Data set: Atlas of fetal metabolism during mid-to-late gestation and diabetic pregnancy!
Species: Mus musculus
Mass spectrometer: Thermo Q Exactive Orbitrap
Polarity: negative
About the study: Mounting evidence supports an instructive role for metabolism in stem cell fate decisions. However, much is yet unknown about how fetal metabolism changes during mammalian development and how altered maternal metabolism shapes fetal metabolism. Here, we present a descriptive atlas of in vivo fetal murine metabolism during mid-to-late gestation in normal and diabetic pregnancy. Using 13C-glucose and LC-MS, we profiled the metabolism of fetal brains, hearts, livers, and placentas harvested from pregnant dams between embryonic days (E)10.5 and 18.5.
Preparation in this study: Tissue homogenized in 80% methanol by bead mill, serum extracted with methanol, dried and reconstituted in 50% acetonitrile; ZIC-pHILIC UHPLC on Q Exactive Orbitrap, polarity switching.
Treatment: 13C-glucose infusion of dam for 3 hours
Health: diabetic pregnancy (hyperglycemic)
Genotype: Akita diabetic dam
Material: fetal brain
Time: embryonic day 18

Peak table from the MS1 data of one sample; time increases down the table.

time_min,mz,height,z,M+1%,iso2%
4.48,363.0875,4.0e4,-,-,-
4.48,131.0822,3.6e4,-,-,-
4.48,196.0707,3.1e4,-,-,-
4.48,144.0433,3.0e4,-,-,-
4.48,205.0889,3.0e4,-,-,-
4.48,182.9479,2.9e4,-,-,-
4.48,182.9956,2.7e4,-,-,-
4.48,370.0895,2.7e4,-,-,-
4.48,197.0199,2.5e4,-,-,-
4.48,128.0488,2.2e4,-,-,-
4.48,229.0574,2.0e4,-,-,-
4.48,304.0501,1.9e4,-,-,-
4.48,117.0348,1.4e4,-,-,-
4.48,399.0773,1.4e4,-,-,-
4.53,308.0710,1.2e5,-,-,-
4.53,130.1012,1.1e5,-,-,-
4.53,322.1117,1.0e5,-,-,-
4.53,132.0466,3.7e4,-,-,-
4.53,130.0667,3.2e4,-,-,-
4.53,130.0918,2.8e4,-,-,-
4.53,151.0380,2.0e4,-,-,-
4.53,130.1241,1.8e4,-,-,-
4.53,253.2153,1.7e4,-,-,-
4.53,211.1068,1.4e4,-,-,-
4.59,146.9638,2.0e5,-,-,-
4.59,236.0028,1.4e5,-,-,-
4.59,235.9515,1.1e5,-,-,-
4.59,131.0433,9.3e4,-,-,-
4.59,280.0764,7.4e4,-,-,-
4.59,411.1239,6.9e4,-,-,-
4.59,267.0813,6.2e4,-,-,-
4.59,273.0742,6.2e4,-,-,-
4.59,386.1178,4.6e4,-,-,-
4.59,270.0998,4.5e4,-,-,-
4.59,236.9777,4.5e4,-,-,-
4.59,283.0866,3.2e4,-,-,-
4.59,151.9808,3.1e4,-,-,-
4.59,300.1179,2.9e4,-,-,-
4.59,213.0107,2.4e4,-,-,-
4.59,444.1952,2.4e4,-,-,-
4.59,130.0932,2.1e4,-,-,-
4.59,282.0833,2.0e4,-,-,-
4.59,185.0910,2.0e4,-,-,-
4.59,264.0717,1.8e4,-,-,-
4.64,160.0957,1.0e5,-,-,-
4.64,89.0310,1.0e5,-,-,-
4.64,130.0688,1.0e5,-,-,-
4.64,281.0968,8.3e4,-,-,-
4.64,202.1063,8.1e4,-,-,-
4.64,130.0803,6.7e4,-,-,-
4.64,176.0544,6.7e4,1,22,-
4.64,105.9339,5.7e4,-,-,-
4.64,264.1069,5.3e4,-,-,-
4.64,150.0151,3.7e4,-,-,-
4.64,182.0472,3.6e4,-,-,-
4.64,339.1204,3.1e4,-,-,-
4.64,447.2060,2.4e4,-,-,-
4.64,182.9438,2.3e4,-,-,-
4.64,184.0959,2.1e4,-,-,-
4.64,204.1131,2.0e4,-,-,-
4.64,184.9672,1.7e4,-,-,-
4.64,160.9472,1.5e4,-,-,-
4.69,158.1164,6.9e4,-,-,-
4.69,130.0812,5.6e4,-,-,-
4.69,148.0486,5.4e4,-,-,-
4.69,132.0895,4.1e4,-,-,-
4.69,130.0952,3.2e4,-,-,-
4.69,310.0943,2.3e4,-,-,-
4.69,160.1231,1.9e4,-,-,-
4.74,155.0076,2.1e5,-,-,-
4.74,280.0839,9.6e4,-,-,-
4.74,156.0110,8.4e4,-,-,-
4.74,130.0704,8.3e4,-,-,-
4.74,241.1061,5.2e4,-,-,-
4.74,144.9733,5.1e4,-,-,-
4.74,250.0661,5.0e4,-,-,-
4.74,157.0145,4.2e4,-,-,-
4.74,189.0859,3.9e4,-,-,-
4.74,301.9982,3.5e4,-,-,-
4.74,348.0885,3.4e4,-,-,-
4.74,158.0177,3.0e4,-,-,-
4.74,139.0492,1.6e4,-,-,-
4.74,215.1016,1.4e4,-,-,-
4.79,253.0480,1.1e5,-,-,-
4.79,392.1101,8.8e4,1,20,-
4.79,130.1030,6.3e4,-,-,-
4.79,198.0525,6.0e4,-,-,-
4.79,127.0493,4.9e4,-,-,-
4.79,148.0625,3.7e4,-,-,-
4.79,233.0192,3.5e4,-,-,-
4.79,337.0854,3.5e4,-,-,-
4.79,148.0347,3.3e4,-,-,-
4.79,390.1307,3.0e4,-,-,-
4.79,359.1288,2.8e4,-,-,-
4.79,308.0787,2.7e4,-,-,-
4.79,179.0646,2.3e4,-,-,-
4.79,361.1477,2.2e4,-,-,-
4.79,146.0489,2.2e4,-,-,-
4.79,266.1136,1.8e4,-,-,-
4.79,245.1010,1.5e4,-,-,-
4.85,150.0374,2.0e5,-,-,-
4.85,195.0423,1.7e5,1,16,10
4.85,126.0176,1.5e5,-,-,-
4.85,390.1126,9.7e4,-,-,-
4.85,188.0341,9.2e4,-,-,-
4.85,182.9536,6.3e4,-,-,-
4.85,319.0743,5.4e4,-,-,-
4.85,148.0598,5.1e4,-,-,-
4.85,232.0240,3.3e4,-,-,-
4.85,244.0297,3.1e4,-,-,-
4.85,231.0214,2.9e4,-,-,-
4.85,296.0713,2.8e4,-,-,-
4.85,283.1312,2.5e4,-,-,-
4.85,149.0411,2.4e4,-,-,-
4.85,209.0393,2.2e4,-,-,-
4.85,234.0963,2.0e4,-,-,-
4.85,132.8657,1.6e4,-,-,-
4.85,185.0546,1.5e4,-,-,-
4.85,149.0391,1.2e4,-,-,-
4.85,169.0598,1.2e4,-,-,-
4.90,116.0333,2.2e5,-,-,-
4.90,74.0230,1.1e5,-,-,-
4.90,322.0063,9.6e4,-,-,-
4.90,210.0420,6.5e4,-,-,-
4.90,148.0221,5.2e4,-,-,-
4.90,100.0385,4.9e4,-,-,-
4.90,104.0334,4.0e4,-,-,-
4.90,168.0257,3.8e4,-,-,-
4.90,148.0358,3.7e4,-,-,-
4.90,293.0969,3.1e4,-,-,-
4.90,182.0105,2.5e4,-,-,-
4.90,478.1571,2.3e4,-,-,-
4.90,139.0127,2.0e4,-,-,-
4.90,317.0764,2.0e4,-,-,-
4.90,388.1334,1.9e4,-,-,-
4.90,289.0534,1.9e4,-,-,-
4.90,266.0610,1.9e4,-,-,-
4.90,165.0747,1.7e4,-,-,-
4.90,134.0802,1.7e4,-,-,-
4.90,120.0363,1.7e4,-,-,-
4.90,82.0280,1.6e4,-,-,-
4.90,317.0982,1.5e4,-,-,-
4.90,145.0598,1.4e4,-,-,-
4.90,336.8960,1.2e4,-,-,-
4.95,203.0653,2.0e5,1,13,11
4.95,192.0312,1.3e5,1,14,-
4.95,182.9346,8.9e4,-,-,-
4.95,320.0085,7.0e4,-,-,-
4.95,126.9030,4.8e4,-,-,-
4.95,176.0001,4.0e4,-,-,-
4.95,209.0218,3.5e4,-,-,-
4.95,146.0390,3.4e4,-,-,-
4.95,134.0260,3.3e4,-,-,-
4.95,357.1310,3.0e4,-,-,-
4.95,374.1123,2.8e4,-,-,-
4.95,406.1954,2.3e4,-,-,-
4.95,418.1799,2.3e4,-,-,-
4.95,266.0874,2.2e4,-,-,-
4.95,384.1494,1.9e4,-,-,-
4.95,94.9687,1.9e4,-,-,-
4.95,137.0223,1.8e4,-,-,-
4.95,84.0435,1.8e4,-,-,-
4.95,160.0230,1.7e4,-,-,-
4.95,147.0408,1.6e4,-,-,-
4.95,228.2030,1.4e4,-,-,-
4.95,138.9854,1.3e4,-,-,-
4.95,262.1427,1.1e4,-,-,-
5.00,320.1590,1.3e5,1,17,-
5.00,369.0580,7.6e4,-,-,-
5.00,216.0970,4.1e4,-,-,-
5.00,404.1643,3.6e4,-,-,-
5.00,320.0596,3.4e4,-,-,-
5.00,436.1487,3.1e4,-,-,-
5.00,392.1232,2.9e4,-,-,-
5.00,142.0641,2.4e4,-,-,-
5.00,377.0450,2.2e4,-,-,-
5.00,146.9712,2.2e4,-,-,-
5.00,182.8959,2.1e4,-,-,-
5.00,219.0964,1.9e4,-,-,-
5.00,166.0595,1.9e4,-,-,-
5.00,268.0684,1.5e4,-,-,-
5.00,99.0432,1.3e4,-,-,-
5.06,414.1673,1.9e5,1,20,-
5.06,429.1506,7.4e4,-,-,-
5.06,298.9542,7.2e4,-,-,-
5.06,336.0764,6.2e4,-,-,-
5.06,265.0551,4.5e4,-,-,-
5.06,116.0485,4.3e4,-,-,-
5.06,407.1694,4.2e4,-,-,-
5.06,140.9842,4.2e4,-,-,-
5.06,241.0363,3.7e4,-,-,-
5.06,299.0055,3.6e4,-,-,-
5.06,185.0197,3.1e4,-,-,-
5.06,125.9889,2.8e4,-,-,-
5.06,351.0612,2.8e4,-,-,-
5.06,206.0753,2.8e4,-,-,-
5.06,350.1067,2.3e4,-,-,-
5.06,168.0392,2.1e4,-,-,-
5.06,94.9910,1.9e4,-,-,-
5.06,158.0438,1.7e4,-,-,-
5.11,315.0004,9.9e4,-,-,-
5.11,155.0440,9.4e4,-,-,-
5.11,230.1013,7.6e4,-,-,-
5.11,225.0533,7.4e4,-,-,-
5.11,106.9417,7.2e4,-,-,-
5.11,199.0688,5.8e4,-,-,-
5.11,259.1280,5.5e4,-,-,-
5.11,180.0315,5.3e4,-,-,-
5.11,199.0244,5.0e4,-,-,-
5.11,103.9183,4.9e4,-,-,-
5.11,315.0365,3.8e4,-,-,-
5.11,346.0882,2.7e4,-,-,-
5.11,204.0779,2.3e4,-,-,-
5.11,203.0888,2.3e4,-,-,-
5.11,242.0410,2.1e4,-,-,-
5.11,124.9934,1.9e4,-,-,-
5.11,199.0588,1.8e4,-,-,-
5.11,367.1150,1.6e4,-,-,-
5.11,141.0648,1.5e4,-,-,-
5.11,316.1140,1.5e4,-,-,-
5.11,129.0111,1.5e4,-,-,-
5.16,389.0823,1.3e5,-,-,-
5.16,137.0335,1.1e5,-,-,-
5.16,425.1065,1.1e5,1,19,-
5.16,338.0704,7.9e4,-,-,-
5.16,154.0487,6.3e4,-,-,-
5.16,325.0337,6.1e4,-,-,-
5.16,467.1148,4.8e4,-,-,-
5.16,199.0431,4.3e4,-,-,-
5.16,264.0859,4.0e4,-,-,-
5.16,203.1123,3.4e4,-,-,-
5.16,403.1089,2.8e4,-,-,-
5.16,184.9861,2.8e4,-,-,-
5.16,337.0774,2.7e4,-,-,-
5.16,166.0761,2.7e4,-,-,-
5.16,340.1276,2.2e4,-,-,-
5.16,346.0785,2.0e4,-,-,-
5.16,433.1194,2.0e4,-,-,-
5.16,316.0315,1.3e4,-,-,-
5.16,129.9982,1.2e4,-,-,-
5.21,410.1223,2.1e5,-,-,-
5.21,317.0158,1.4e5,-,-,-
5.21,303.0091,8.9e4,-,-,-
5.21,373.0512,5.2e4,-,-,-
5.21,347.0152,4.2e4,-,-,-
5.21,420.1245,3.6e4,-,-,-
5.21,293.1122,3.3e4,-,-,-
5.21,182.9795,2.9e4,-,-,-
5.21,447.0881,2.4e4,-,-,-
5.21,636.1921,2.2e4,-,-,-
5.21,411.0277,2.2e4,-,-,-
5.21,176.0308,1.7e4,-,-,-
5.21,243.1442,1.7e4,-,-,-
5.26,221.0175,2.2e5,-,-,-
5.26,421.0614,1.4e5,1,11,-
5.26,121.0486,6.0e4,-,-,-
5.26,225.0319,5.0e4,-,-,-
5.26,380.9860,4.3e4,-,-,-
5.26,80.9725,4.1e4,-,-,-
5.26,265.0075,4.1e4,-,-,-
5.26,261.0102,3.9e4,-,-,-
5.26,381.0647,3.5e4,-,-,-
5.26,422.1404,3.3e4,-,-,-
5.26,199.0154,3.0e4,-,-,-
5.26,199.0481,3.0e4,-,-,-
5.26,302.0128,2.9e4,-,-,-
5.26,236.9914,2.6e4,-,-,-
5.26,199.0217,2.5e4,-,-,-
5.26,399.0478,2.0e4,-,-,-
5.26,632.1470,1.9e4,-,-,-
5.26,443.0431,1.9e4,-,-,-
5.26,407.0654,1.7e4,-,-,-
5.26,450.9766,1.5e4,-,-,-
5.32,372.9678,1.6e5,1,12,8
5.32,99.0066,1.6e5,-,-,-
5.32,390.0773,8.4e4,-,-,-
5.32,199.0048,7.8e4,-,-,-
5.32,371.9715,4.7e4,-,-,-
5.32,413.0436,3.5e4,-,-,-
5.32,363.1034,2.4e4,-,-,-
5.32,217.0137,2.3e4,-,-,-
5.32,379.0127,2.0e4,-,-,-
5.32,113.0336,1.5e4,-,-,-
5.32,223.0261,1.3e4,-,-,-
5.32,392.1645,1.3e4,-,-,-
5.37,190.9891,9.7e4,-,-,-
5.37,191.0266,7.7e4,-,-,-
5.37,182.9550,6.3e4,-,-,-
5.37,129.0010,5.5e4,-,-,-
5.37,391.0297,4.7e4,-,-,-
5.37,388.0782,4.3e4,-,-,-
5.37,402.1042,4.1e4,-,-,-
5.37,191.0873,3.0e4,-,-,-
5.37,414.1222,2.9e4,-,-,-
5.37,183.0276,2.7e4,-,-,-
5.37,364.9820,2.6e4,-,-,-
5.37,442.1202,2.6e4,-,-,-
5.37,190.9996,2.3e4,-,-,-
5.37,182.9440,2.3e4,-,-,-
5.37,261.0038,2.1e4,-,-,-
5.37,191.0033,2.1e4,-,-,-
5.37,157.0234,1.6e4,-,-,-
5.37,269.2103,1.5e4,-,-,-
5.37,160.9472,1.3e4,-,-,-
5.42,182.9867,8.0e4,-,-,-
5.42,363.0719,3.0e4,-,-,-
5.42,110.0339,2.9e4,-,-,-
5.42,127.0381,1.8e4,-,-,-
5.42,252.9922,1.2e4,-,-,-
5.42,219.0753,1.2e4,-,-,-
5.47,443.1038,2.1e5,1,14,-
5.47,146.0801,1.9e5,-,-,-
5.47,435.0859,1.3e5,1,23,-
5.47,351.0684,1.0e5,-,-,-
5.47,191.0085,9.3e4,-,-,-
5.47,191.0452,8.7e4,-,-,-
5.47,222.0961,7.5e4,-,-,-
5.47,191.0250,5.4e4,-,-,-
5.47,212.9995,5.2e4,-,-,-
5.47,129.0323,5.0e4,-,-,-
5.47,127.0744,4.8e4,-,-,-
5.47,159.0276,4.8e4,-,-,-
5.47,264.0582,4.3e4,-,-,-
5.47,129.0223,3.9e4,-,-,-
5.47,129.0122,3.8e4,-,-,-
5.47,129.0357,3.6e4,-,-,-
5.47,191.0293,3.5e4,-,-,-
5.47,412.1064,3.2e4,-,-,-
5.47,116.0649,2.8e4,-,-,-
5.47,279.0964,2.8e4,-,-,-
5.47,129.0213,2.8e4,-,-,-
5.47,191.0538,2.7e4,-,-,-
5.47,277.0227,2.5e4,-,-,-
5.47,125.0335,2.4e4,-,-,-
5.47,453.1627,2.3e4,-,-,-
5.47,363.0906,1.8e4,-,-,-
5.47,365.0812,1.6e4,-,-,-
5.47,304.0503,1.4e4,-,-,-
5.47,112.0101,1.1e4,-,-,-
5.52,343.0505,9.2e4,-,-,-
5.52,187.0952,5.8e4,-,-,-
5.52,116.0828,5.5e4,-,-,-
5.52,433.1904,3.4e4,-,-,-
5.52,250.0701,3.4e4,-,-,-
5.52,191.0064,3.3e4,-,-,-
5.52,191.0360,3.0e4,-,-,-
5.52,236.0579,2.9e4,-,-,-
5.52,184.9505,2.5e4,-,-,-
5.52,243.0732,2.0e4,-,-,-
5.52,338.1068,2.0e4,-,-,-
5.52,295.9929,1.9e4,-,-,-
5.52,362.1106,1.9e4,-,-,-
5.52,188.9372,1.9e4,-,-,-
5.52,397.0619,1.7e4,-,-,-
5.52,109.0387,1.7e4,-,-,-
5.52,272.0167,1.4e4,-,-,-
5.52,214.0198,1.3e4,-,-,-
5.52,155.0693,1.1e4,-,-,-
5.58,122.9737,6.7e4,-,-,-
5.58,191.0486,5.5e4,-,-,-
5.58,376.1154,5.0e4,-,-,-
5.58,454.1467,4.3e4,-,-,-
5.58,175.0704,4.0e4,-,-,-
5.58,395.0925,3.7e4,-,-,-
5.58,487.1278,3.1e4,-,-,-
5.58,345.0197,2.8e4,-,-,-
5.58,190.9469,2.3e4,-,-,-
5.58,327.0424,2.3e4,-,-,-
5.58,280.1030,1.9e4,-,-,-
5.58,152.0211,1.8e4,-,-,-
5.58,243.1033,1.6e4,-,-,-
5.58,244.0573,1.5e4,-,-,-
5.58,320.0962,1.3e4,-,-,-
5.58,143.0104,1.3e4,-,-,-
5.58,432.1024,1.2e4,-,-,-
5.63,265.0423,8.6e4,-,-,-
5.63,116.0564,5.9e4,-,-,-
5.63,148.0608,4.8e4,-,-,-
5.63,417.0756,3.6e4,-,-,-
5.63,317.0965,3.6e4,-,-,-
5.63,400.0884,2.6e4,-,-,-
5.63,433.0704,2.3e4,-,-,-
5.63,308.0967,2.3e4,-,-,-
5.63,433.1193,2.3e4,-,-,-
5.63,184.9518,2.2e4,-,-,-
5.63,194.9891,2.1e4,-,-,-
5.63,166.0774,1.9e4,-,-,-
5.63,325.0399,1.6e4,-,-,-
5.63,305.0347,1.6e4,-,-,-
5.69,171.0755,4.3e4,-,-,-
5.69,302.1334,3.8e4,-,-,-
5.69,192.0858,2.6e4,-,-,-
5.69,116.0732,2.6e4,-,-,-
5.69,455.0940,2.3e4,-,-,-
5.69,384.0940,2.2e4,-,-,-
5.69,298.9112,1.9e4,-,-,-
5.69,336.1177,1.8e4,-,-,-
5.69,96.9829,1.8e4,-,-,-
5.69,140.9760,1.7e4,-,-,-
5.69,308.0552,1.5e4,-,-,-
